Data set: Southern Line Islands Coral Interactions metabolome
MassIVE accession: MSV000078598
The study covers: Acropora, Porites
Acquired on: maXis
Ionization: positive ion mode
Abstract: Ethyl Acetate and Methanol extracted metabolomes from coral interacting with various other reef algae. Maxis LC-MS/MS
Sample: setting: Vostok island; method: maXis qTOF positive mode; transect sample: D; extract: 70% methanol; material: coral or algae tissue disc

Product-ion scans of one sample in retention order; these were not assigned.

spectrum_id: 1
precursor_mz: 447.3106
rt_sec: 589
mz: [90.973,166.058,207.140,220.140,221.154,237.104,293.171,399.244,444.273,445.234,445.271,445.302,445.335,445.374]
relInt: [48,26,28,27,25,27,27,27,29,26,92,44,55,100]

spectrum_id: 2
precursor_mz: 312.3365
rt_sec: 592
mz: [95.085,149.107,162.134,173.136,175.106,201.083,235.110,249.151,252.208,252.268,268.256,269.833,270.088,294.311]
relInt: [88,70,59,58,75,100,80,73,83,68,58,70,80,58]

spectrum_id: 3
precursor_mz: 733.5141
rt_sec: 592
mz: [123.106,158.969,226.952,257.980,279.077,302.690,316.311,466.535,467.535,493.261,729.580,730.611,731.550,731.589]
relInt: [28,32,35,28,28,31,35,97,100,33,42,34,46,44]

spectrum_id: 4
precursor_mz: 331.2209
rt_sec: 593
mz: [105.126,165.064,177.029,199.143,200.852,202.095,207.048,215.095,240.264,245.111,265.084,290.179,314.197,329.186]
relInt: [64,67,55,62,19,64,31,100,72,60,57,48,91,86]

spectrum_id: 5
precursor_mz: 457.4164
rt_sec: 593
mz: [133.100,145.107,180.946,191.067,198.994,272.113,299.213,321.218,331.260,336.061,387.167,389.245,455.192,455.273]
relInt: [86,71,78,70,68,89,75,78,75,71,70,76,73,100]

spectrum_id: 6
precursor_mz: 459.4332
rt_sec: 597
mz: [111.081,123.086,245.196,250.179,267.110,277.135,371.248,373.354,397.206,399.322,401.330,457.228,457.334,457.400]
relInt: [75,72,81,75,72,78,87,70,87,73,73,70,88,100]

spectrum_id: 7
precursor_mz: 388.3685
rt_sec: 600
mz: [153.050,159.120,209.127,214.839,233.112,249.148,251.118,252.954,256.123,269.095,320.160,320.284,373.224,376.017]
relInt: [78,66,85,94,100,94,65,68,68,68,80,77,66,71]

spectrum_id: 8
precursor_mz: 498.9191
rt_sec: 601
mz: [109.023,123.075,152.170,158.963,226.950,249.198,255.290,362.251,375.280,381.210,385.344,433.280,496.828,497.325]
relInt: [26,29,30,100,56,27,26,30,26,41,27,27,52,46]

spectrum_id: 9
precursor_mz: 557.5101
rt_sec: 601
mz: [153.100,158.968,159.977,216.917,318.236,361.293,443.329,554.397,554.868,555.280,555.381,555.417,555.436,555.470]
relInt: [46,57,36,65,37,40,37,38,38,40,62,39,49,100]

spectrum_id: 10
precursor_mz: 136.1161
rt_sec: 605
mz: [93.052,93.075,106.066,107.078,119.057,120.085,121.087,121.164,122.088]
relInt: [5,8,60,27,12,48,100,5,31]

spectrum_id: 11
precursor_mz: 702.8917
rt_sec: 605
mz: [179.034,226.951,289.248,293.103,294.936,362.923,430.916,459.286,466.536,569.408,699.566,700.488,700.501,700.523]
relInt: [13,100,13,13,20,36,14,12,22,12,21,20,12,30]

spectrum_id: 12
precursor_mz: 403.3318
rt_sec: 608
mz: [105.073,114.063,150.090,151.096,217.108,238.107,250.116,262.143,263.156,276.160,346.244,385.383,401.254,401.286]
relInt: [12,14,100,17,14,12,13,12,12,12,21,12,18,20]

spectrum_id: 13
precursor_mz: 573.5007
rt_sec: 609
mz: [113.060,295.200,304.703,371.171,459.359,515.329,531.448,569.877,570.861,571.326,571.363,571.418,571.467,571.960]
relInt: [21,21,21,37,26,23,22,22,21,23,22,36,100,21]

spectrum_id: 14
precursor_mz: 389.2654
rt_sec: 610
mz: [101.965,136.069,149.022,179.106,222.126,233.110,235.135,251.134,289.049,315.187,332.205,335.212,387.236,387.264]
relInt: [59,63,60,63,63,83,77,71,66,60,76,57,100,90]

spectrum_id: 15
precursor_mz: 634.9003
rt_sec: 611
mz: [117.089,137.098,158.964,226.951,227.957,305.177,342.168,362.927,389.344,428.330,431.219,438.915,631.443,632.421]
relInt: [7,8,22,100,10,7,7,9,9,8,9,8,7,10]

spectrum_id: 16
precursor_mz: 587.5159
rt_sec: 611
mz: [123.040,137.052,218.922,237.114,249.104,272.137,371.300,380.240,548.336,584.334,584.377,584.473,585.477,585.552]
relInt: [49,30,40,34,31,36,33,32,42,51,82,66,100,44]

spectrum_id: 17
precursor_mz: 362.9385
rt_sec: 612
mz: [123.045,124.082,158.963,165.126,195.058,207.094,221.151,226.953,237.110,249.110,263.198,305.255,361.230,361.267]
relInt: [28,20,70,17,17,22,17,31,19,23,17,22,91,100]

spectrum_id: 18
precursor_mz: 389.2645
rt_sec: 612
mz: [121.101,123.120,137.055,176.077,179.069,195.086,250.164,329.117,329.190,331.226,332.230,333.127,341.189,387.248]
relInt: [46,52,47,49,46,51,54,48,49,51,57,48,47,100]

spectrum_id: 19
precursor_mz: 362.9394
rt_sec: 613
mz: [123.084,158.964,179.116,219.098,221.084,226.948,231.777,247.166,263.198,275.205,279.185,303.160,361.227,361.269]
relInt: [21,100,18,16,19,47,17,19,16,16,26,17,68,98]

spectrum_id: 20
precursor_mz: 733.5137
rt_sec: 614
mz: [108.085,291.159,321.145,323.142,362.925,371.175,480.507,480.541,494.565,674.458,729.570,730.520,731.527,731.566]
relInt: [43,44,48,41,51,41,100,91,46,83,75,45,51,56]

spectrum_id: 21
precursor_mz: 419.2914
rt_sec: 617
mz: [127.035,150.090,158.962,205.117,207.135,231.126,234.119,294.139,295.199,329.208,349.232,361.228,417.250,417.282]
relInt: [34,33,35,37,37,37,37,35,34,35,34,39,100,43]

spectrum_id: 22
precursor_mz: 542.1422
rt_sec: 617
mz: [98.072,158.964,193.087,282.312,316.177,418.033,473.393,492.556,493.549,502.507,538.580,539.596,540.355,540.609]
relInt: [23,32,25,23,23,24,24,26,24,33,33,100,31,24]

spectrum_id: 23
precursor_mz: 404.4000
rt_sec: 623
mz: [109.093,125.095,158.964,164.040,250.102,265.141,265.183,275.141,317.177,327.237,331.178,359.126,360.191,402.405]
relInt: [73,73,73,68,68,82,73,77,73,84,71,88,70,100]

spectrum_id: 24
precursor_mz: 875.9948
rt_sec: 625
mz: [226.949,334.156,358.133,382.402,383.393,385.403,466.530,488.886,494.564,495.569,496.569,593.261,872.597,873.590]
relInt: [2,2,2,2,2,2,2,2,100,44,12,2,2,3]

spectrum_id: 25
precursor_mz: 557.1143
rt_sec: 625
mz: [173.134,216.921,226.950,243.137,268.304,271.156,319.231,347.219,497.429,499.445,525.348,554.462,555.370,555.463]
relInt: [34,43,100,33,34,51,39,35,41,63,35,90,65,87]

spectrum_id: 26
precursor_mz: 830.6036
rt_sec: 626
mz: [226.951,238.015,362.925,399.279,420.882,430.906,493.566,494.561,495.569,752.579,827.551,827.641,828.552,828.657]
relInt: [21,13,19,12,17,17,13,100,24,18,18,16,45,13]

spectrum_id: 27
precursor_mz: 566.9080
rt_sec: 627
mz: [158.961,226.950,226.982,227.953,254.284,282.318,464.529,474.263,510.572,520.573,521.581,563.368,564.390,565.360]
relInt: [51,100,11,15,14,11,13,11,17,14,12,22,28,16]

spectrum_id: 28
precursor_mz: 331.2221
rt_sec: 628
mz: [91.077,96.990,113.058,137.132,203.050,204.064,209.064,233.067,240.265,261.136,269.262,271.110,273.163,329.241]
relInt: [68,65,63,100,74,67,82,61,67,72,68,91,79,81]

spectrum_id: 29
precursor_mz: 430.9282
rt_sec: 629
mz: [90.981,123.116,143.069,158.964,161.143,219.860,226.956,301.172,310.172,338.347,374.279,375.216,428.232,429.262]
relInt: [13,16,13,100,15,14,23,15,14,14,17,32,14,13]

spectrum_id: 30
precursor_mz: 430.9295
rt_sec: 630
mz: [90.976,145.097,158.964,226.949,275.159,319.152,343.221,372.220,374.235,375.322,415.286,429.226,429.259,429.327]
relInt: [49,21,100,58,21,24,21,32,26,24,25,31,29,43]

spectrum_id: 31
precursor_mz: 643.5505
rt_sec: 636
mz: [158.963,164.089,193.089,207.066,242.926,293.135,362.937,371.161,487.255,517.458,587.497,640.932,641.526,641.940]
relInt: [55,52,88,69,74,49,49,51,53,50,59,55,100,64]

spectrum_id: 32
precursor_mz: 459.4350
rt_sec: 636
mz: [116.075,121.973,125.098,167.068,277.184,289.147,307.118,347.167,373.285,399.362,403.215,403.283,457.326,459.438]
relInt: [66,57,59,61,56,71,66,84,77,94,61,100,93,74]

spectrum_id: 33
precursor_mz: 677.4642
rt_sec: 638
mz: [157.106,164.090,226.954,279.152,361.230,362.926,383.305,389.231,392.149,493.326,674.476,674.550,675.393,675.573]
relInt: [41,39,40,39,39,40,39,44,47,41,41,38,39,100]

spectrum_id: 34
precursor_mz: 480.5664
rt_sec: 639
mz: [123.120,254.284,256.261,256.298,257.264,257.304,333.278,361.274,363.111,436.478,464.513,478.273,478.318,478.539]
relInt: [42,67,77,55,65,44,45,43,50,71,100,65,57,47]

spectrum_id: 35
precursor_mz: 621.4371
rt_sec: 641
mz: [171.097,216.921,226.947,251.109,252.113,279.149,279.212,308.298,352.890,389.328,403.261,522.615,551.353,619.402]
relInt: [37,38,63,37,43,40,39,43,42,40,41,40,67,100]

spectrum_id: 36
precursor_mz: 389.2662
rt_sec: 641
mz: [105.956,117.864,130.152,135.036,161.140,208.081,231.066,237.114,275.170,277.134,321.123,345.242,348.144,386.334]
relInt: [37,37,41,40,39,100,38,48,35,40,37,68,40,36]

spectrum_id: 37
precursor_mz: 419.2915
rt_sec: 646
mz: [149.131,205.087,289.137,294.141,307.220,313.204,314.202,323.170,334.200,358.337,361.240,371.241,417.303,417.368]
relInt: [27,27,33,27,28,32,28,29,27,32,28,48,100,30]

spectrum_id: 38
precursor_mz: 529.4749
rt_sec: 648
mz: [158.973,193.077,213.014,226.251,329.234,373.359,386.804,401.136,442.378,497.312,526.438,527.349,527.435,527.893]
relInt: [66,100,78,66,90,68,71,68,66,68,81,69,97,82]

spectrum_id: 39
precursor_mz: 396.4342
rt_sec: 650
mz: [123.036,132.990,154.155,155.158,158.153,172.169,173.174,177.087,180.985,186.191,190.978,220.072,267.126,291.187]
relInt: [15,8,7,9,19,100,14,7,9,8,10,7,7,7]

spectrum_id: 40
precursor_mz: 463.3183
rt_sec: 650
mz: [107.088,121.057,139.118,293.181,307.195,337.159,390.247,401.302,407.253,446.263,460.425,461.283,461.320,461.358]
relInt: [64,50,50,53,50,50,65,61,48,59,52,61,100,67]

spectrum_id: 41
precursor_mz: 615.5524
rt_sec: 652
mz: [255.173,315.048,316.063,320.211,333.068,335.061,521.218,522.226,523.222,612.401,612.918,613.410,613.470,613.516]
relInt: [12,14,12,11,29,11,100,36,15,20,25,12,16,24]

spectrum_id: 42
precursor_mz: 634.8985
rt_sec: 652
mz: [93.073,158.961,191.105,226.954,227.958,323.152,351.357,392.340,496.575,503.384,631.386,631.523,632.337,632.500]
relInt: [27,37,28,100,32,36,28,28,32,31,34,35,29,42]

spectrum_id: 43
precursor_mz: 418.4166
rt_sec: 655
mz: [158.961,189.045,258.220,261.137,294.125,301.161,305.212,315.277,330.212,332.266,333.202,341.203,349.189,401.238]
relInt: [69,67,60,61,83,94,71,69,64,74,76,61,100,60]

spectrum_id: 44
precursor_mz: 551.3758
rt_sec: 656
mz: [251.089,254.283,256.261,267.157,277.222,284.289,349.200,418.764,465.534,482.268,548.363,549.286,549.335,549.569]
relInt: [67,65,100,62,61,73,64,64,73,80,86,85,71,83]

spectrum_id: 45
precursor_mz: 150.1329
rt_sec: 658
mz: [119.057,119.077,120.081,121.074,132.077,133.076,134.095,135.101,136.105,139.062,150.132]
relInt: [31,31,79,18,36,42,100,40,35,34,19]

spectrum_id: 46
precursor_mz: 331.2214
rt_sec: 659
mz: [109.067,121.103,127.109,137.061,137.131,151.063,161.095,165.088,168.089,175.036,187.149,199.125,237.142,316.190]
relInt: [78,85,80,100,62,58,67,71,75,67,56,73,85,58]

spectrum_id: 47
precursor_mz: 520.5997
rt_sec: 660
mz: [125.131,270.316,391.316,490.429,492.803,503.446,517.301,517.341,517.462,518.330,518.396,518.470,518.530,518.561]
relInt: [97,83,59,63,76,60,62,64,83,100,99,71,67,61]

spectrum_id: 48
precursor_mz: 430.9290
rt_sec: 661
mz: [90.977,111.128,117.072,149.100,158.965,161.017,226.948,237.151,260.031,263.150,291.222,303.183,331.196,429.278]
relInt: [31,28,27,31,100,31,58,29,27,28,27,56,29,31]

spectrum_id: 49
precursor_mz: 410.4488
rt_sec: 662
mz: [109.064,118.870,127.089,167.101,170.151,171.103,179.066,184.084,220.130,277.141,279.166,351.125,351.171,408.243]
relInt: [62,77,66,60,70,58,59,59,56,55,63,59,56,100]

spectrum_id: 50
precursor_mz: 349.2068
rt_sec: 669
mz: [66.895,111.042,111.084,137.060,160.131,204.143,207.120,231.895,247.241,281.127,333.218,347.191,347.225,349.206]
relInt: [49,61,50,45,46,54,69,48,54,56,49,100,68,77]

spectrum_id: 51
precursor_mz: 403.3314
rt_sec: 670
mz: [123.050,178.117,205.119,232.072,235.130,244.982,329.144,331.217,333.194,335.227,346.235,401.202,401.261,401.315]
relInt: [67,58,66,58,62,56,56,59,85,69,100,91,68,80]

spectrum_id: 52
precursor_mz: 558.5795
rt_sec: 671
mz: [216.923,218.922,226.949,303.194,425.305,427.257,474.548,555.243,555.368,555.403,555.452,556.345,556.422,556.478]
relInt: [100,57,89,58,58,85,66,55,70,75,64,61,59,57]

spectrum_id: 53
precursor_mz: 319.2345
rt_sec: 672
mz: [90.992,123.039,165.078,169.081,188.106,203.110,205.126,235.130,236.101,249.149,252.149,263.093,303.156,317.153]
relInt: [68,79,80,79,61,100,64,68,80,89,68,62,64,68]

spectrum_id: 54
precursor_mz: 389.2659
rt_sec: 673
mz: [149.058,149.100,162.023,175.078,175.861,221.089,239.111,253.047,261.146,279.163,331.147,332.225,333.210,387.236]
relInt: [41,42,42,39,50,43,42,43,47,43,43,42,66,100]

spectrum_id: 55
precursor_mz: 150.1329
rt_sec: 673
mz: [94.061,106.067,119.059,119.075,120.082,121.086,132.085,133.071,133.153,134.096,134.962,135.102,135.173]
relInt: [26,33,32,31,100,26,16,65,11,100,32,28,16]

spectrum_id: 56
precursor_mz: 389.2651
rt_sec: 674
mz: [108.091,123.116,124.083,136.940,146.996,221.147,231.062,289.210,290.803,299.275,319.184,331.269,371.188,387.233]
relInt: [77,60,63,68,65,61,55,55,55,66,57,64,59,100]

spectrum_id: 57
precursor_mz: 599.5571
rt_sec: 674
mz: [137.057,158.962,178.102,198.116,226.955,347.218,492.546,529.380,558.567,559.569,597.409,597.444,597.461,597.514]
relInt: [37,74,44,34,100,37,40,43,67,43,46,51,43,49]

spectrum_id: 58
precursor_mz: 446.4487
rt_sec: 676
mz: [123.041,174.996,189.005,195.103,231.057,249.180,305.172,315.198,345.200,360.249,427.252,436.177,443.289,444.241]
relInt: [76,72,76,73,65,64,100,64,61,60,60,75,63,63]

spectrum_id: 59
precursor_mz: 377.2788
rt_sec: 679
mz: [107.968,158.055,165.088,205.095,221.087,235.142,262.145,275.121,315.244,317.205,321.148,375.213,375.244,375.287]
relInt: [36,34,37,35,33,36,41,41,37,53,37,89,100,38]

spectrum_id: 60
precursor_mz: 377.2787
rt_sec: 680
mz: [97.106,123.045,187.034,226.946,231.136,234.123,235.095,245.114,255.242,265.075,289.140,307.153,319.216,375.243]
relInt: [37,40,41,38,42,47,37,37,56,54,38,41,43,100]

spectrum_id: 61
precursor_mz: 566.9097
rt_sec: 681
mz: [132.990,158.964,220.184,226.951,284.296,307.197,362.914,443.350,501.340,542.023,563.373,563.431,564.386,565.372]
relInt: [10,27,8,100,13,8,11,8,9,10,10,9,9,17]

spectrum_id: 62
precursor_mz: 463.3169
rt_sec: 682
mz: [193.121,237.107,277.137,403.315,404.703,405.212,431.305,447.354,461.240,461.270,461.323,461.340,461.366,461.433]
relInt: [42,59,57,62,44,42,44,42,70,51,66,50,100,42]

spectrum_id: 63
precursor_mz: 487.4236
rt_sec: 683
mz: [158.961,203.067,235.092,235.129,255.073,353.165,371.227,399.320,400.303,419.324,471.345,485.315,485.367,485.404]
relInt: [82,52,59,69,49,50,45,45,48,46,46,85,73,100]

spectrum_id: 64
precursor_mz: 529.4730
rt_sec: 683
mz: [136.818,207.097,222.078,226.950,312.190,321.240,470.423,519.320,527.219,527.297,527.378,527.391,527.429,527.441]
relInt: [45,46,51,82,46,47,44,58,44,63,50,52,58,100]

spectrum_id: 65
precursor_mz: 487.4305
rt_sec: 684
mz: [123.045,136.123,158.964,179.101,223.797,237.127,263.248,273.249,388.219,391.249,417.180,419.310,484.384,485.393]
relInt: [58,55,100,48,48,53,57,51,54,73,54,59,62,67]

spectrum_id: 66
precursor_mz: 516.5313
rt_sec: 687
mz: [158.967,223.098,226.951,268.274,310.997,352.347,386.273,410.459,411.117,429.371,433.107,457.273,457.415,514.533]
relInt: [55,44,100,48,46,50,53,46,49,53,44,60,47,50]

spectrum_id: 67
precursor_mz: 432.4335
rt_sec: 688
mz: [134.828,158.964,161.019,193.085,194.085,226.950,235.136,251.129,253.139,261.188,293.148,371.336,373.308,430.337]
relInt: [15,100,26,17,16,26,17,19,18,14,14,15,20,30]

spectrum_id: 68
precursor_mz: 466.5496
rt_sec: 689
mz: [134.064,135.052,173.054,249.183,261.155,291.208,296.327,298.310,423.194,437.517,448.202,463.273,463.307,464.299]
relInt: [71,68,73,70,68,95,83,68,70,89,71,73,100,89]

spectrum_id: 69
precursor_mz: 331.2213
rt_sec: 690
mz: [119.085,124.131,183.094,184.108,186.090,197.022,205.130,212.241,221.135,235.131,261.183,273.160,284.172,297.315]
relInt: [83,89,87,79,85,81,74,77,72,100,77,87,83,85]

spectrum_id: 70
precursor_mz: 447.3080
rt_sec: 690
mz: [132.987,158.961,271.155,307.149,349.357,387.290,399.233,445.235,445.268,445.279,445.300,445.320,445.330,445.358]
relInt: [34,53,31,30,38,45,37,41,67,42,62,45,54,100]

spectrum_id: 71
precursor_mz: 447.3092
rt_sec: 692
mz: [112.113,153.057,181.004,285.201,319.147,349.187,359.282,383.203,388.258,389.227,391.215,445.234,445.287,445.326]
relInt: [27,28,32,26,25,24,39,24,24,26,25,42,58,100]

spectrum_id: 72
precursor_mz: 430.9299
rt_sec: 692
mz: [84.981,90.977,151.118,158.963,159.977,226.952,251.260,256.139,292.156,311.286,343.243,373.215,429.227,429.304]
relInt: [22,18,19,100,20,28,17,19,17,20,18,18,22,47]

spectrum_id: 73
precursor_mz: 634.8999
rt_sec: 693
mz: [158.962,158.989,226.950,227.954,258.277,294.938,362.926,367.042,564.381,571.502,631.540,632.447,632.490,633.392]
relInt: [30,9,100,14,9,16,20,12,9,10,9,10,10,14]

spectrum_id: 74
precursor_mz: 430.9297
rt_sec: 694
mz: [138.088,139.097,158.964,158.987,189.087,193.082,210.953,226.955,261.185,269.138,291.164,415.275,429.261,429.333]
relInt: [22,20,100,25,21,20,22,43,33,21,23,43,25,28]

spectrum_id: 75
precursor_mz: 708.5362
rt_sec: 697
mz: [226.950,272.110,389.348,491.429,517.498,551.332,552.331,607.387,608.389,663.450,665.368,688.470,705.520,706.487]
relInt: [38,31,29,27,27,47,38,98,66,100,30,34,29,37]

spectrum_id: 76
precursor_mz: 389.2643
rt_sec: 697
mz: [123.033,188.143,192.073,234.159,279.115,289.130,303.224,315.172,329.186,331.222,333.196,345.252,373.216,387.229]
relInt: [73,83,96,88,75,100,77,81,88,83,75,90,96,77]

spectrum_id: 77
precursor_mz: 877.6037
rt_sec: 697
mz: [211.121,212.120,213.108,214.139,215.082,215.124,216.126,216.921,217.104,226.949,263.156,273.182,336.934,687.429]
relInt: [6,8,8,5,7,100,12,8,32,8,6,5,6,6]

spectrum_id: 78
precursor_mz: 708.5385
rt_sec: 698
mz: [186.169,226.948,227.957,253.135,263.224,460.004,541.515,551.333,607.388,608.389,663.455,664.456,687.473,705.517]
relInt: [41,90,54,47,30,42,31,62,96,84,100,71,34,71]

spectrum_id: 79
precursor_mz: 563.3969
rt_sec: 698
mz: [90.975,96.062,134.929,158.963,216.921,226.952,269.314,327.344,362.925,389.255,431.272,542.455,561.354,561.479]
relInt: [10,11,9,54,14,100,10,10,10,10,10,10,31,13]

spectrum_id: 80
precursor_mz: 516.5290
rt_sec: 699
mz: [106.944,174.937,226.951,244.946,247.056,279.131,303.091,430.365,431.299,457.197,457.244,459.398,513.262,514.537]
relInt: [67,66,100,66,70,66,73,71,67,66,66,66,68,80]

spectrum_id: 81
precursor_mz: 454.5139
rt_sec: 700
mz: [109.103,133.957,158.958,179.148,191.174,226.251,232.116,241.271,242.863,258.273,259.279,384.215,436.482,452.519]
relInt: [16,14,14,13,13,100,17,15,13,14,13,14,18,19]

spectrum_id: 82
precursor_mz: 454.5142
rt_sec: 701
mz: [180.976,226.248,230.241,241.282,254.282,255.289,258.284,282.315,284.046,320.189,382.290,436.483,437.495,452.260]
relInt: [35,55,31,34,100,64,47,31,38,32,47,71,50,55]

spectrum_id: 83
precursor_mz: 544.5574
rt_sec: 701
mz: [135.002,158.962,174.934,275.158,286.305,297.169,333.273,372.121,378.197,389.285,478.294,541.345,542.338,542.418]
relInt: [90,86,56,86,56,59,53,66,63,55,57,100,66,57]

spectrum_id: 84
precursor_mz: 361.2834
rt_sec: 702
mz: [123.039,158.961,178.990,193.077,205.118,226.949,233.086,275.124,293.121,303.117,303.159,303.200,359.242,361.287]
relInt: [47,100,40,38,46,49,53,43,39,38,52,50,42,42]

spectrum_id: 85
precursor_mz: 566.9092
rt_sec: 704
mz: [109.102,158.964,226.950,254.287,265.113,282.312,321.128,362.931,510.565,563.367,564.379,564.598,565.330,565.379]
relInt: [8,52,100,8,8,22,8,13,12,15,18,14,11,17]

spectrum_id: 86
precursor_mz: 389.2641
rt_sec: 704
mz: [123.075,188.976,249.141,253.109,268.109,281.862,289.177,290.797,291.173,297.295,319.167,331.193,342.771,387.242]
relInt: [87,66,71,64,63,96,69,63,84,64,63,67,70,100]

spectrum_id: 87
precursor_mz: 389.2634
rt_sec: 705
mz: [123.117,149.021,193.080,209.074,251.123,252.127,275.227,303.230,329.174,331.172,343.149,346.231,351.208,387.236]
relInt: [58,53,52,51,64,51,56,50,100,64,51,53,51,75]

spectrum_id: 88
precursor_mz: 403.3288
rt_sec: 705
mz: [155.068,162.060,249.168,275.168,277.139,291.128,291.233,315.242,331.204,345.125,345.225,359.172,388.133,401.214]
relInt: [64,65,94,61,64,71,72,61,69,74,60,100,61,89]

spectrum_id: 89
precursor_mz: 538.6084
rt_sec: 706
mz: [117.093,130.160,205.044,254.278,255.285,256.270,268.307,282.311,284.292,286.307,428.414,494.599,521.510,536.572]
relInt: [25,24,26,34,63,36,23,63,36,24,23,26,25,100]

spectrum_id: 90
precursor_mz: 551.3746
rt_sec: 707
mz: [229.238,254.282,275.204,279.188,397.109,464.523,466.555,481.245,536.528,549.249,549.267,549.278,549.357,549.568]
relInt: [35,100,37,39,38,43,35,43,36,46,37,50,87,55]

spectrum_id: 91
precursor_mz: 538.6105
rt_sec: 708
mz: [158.959,216.929,226.947,254.280,282.314,284.289,371.210,445.383,471.249,492.544,495.257,519.545,536.329,536.578]
relInt: [42,25,26,42,50,37,28,26,34,30,57,25,36,100]
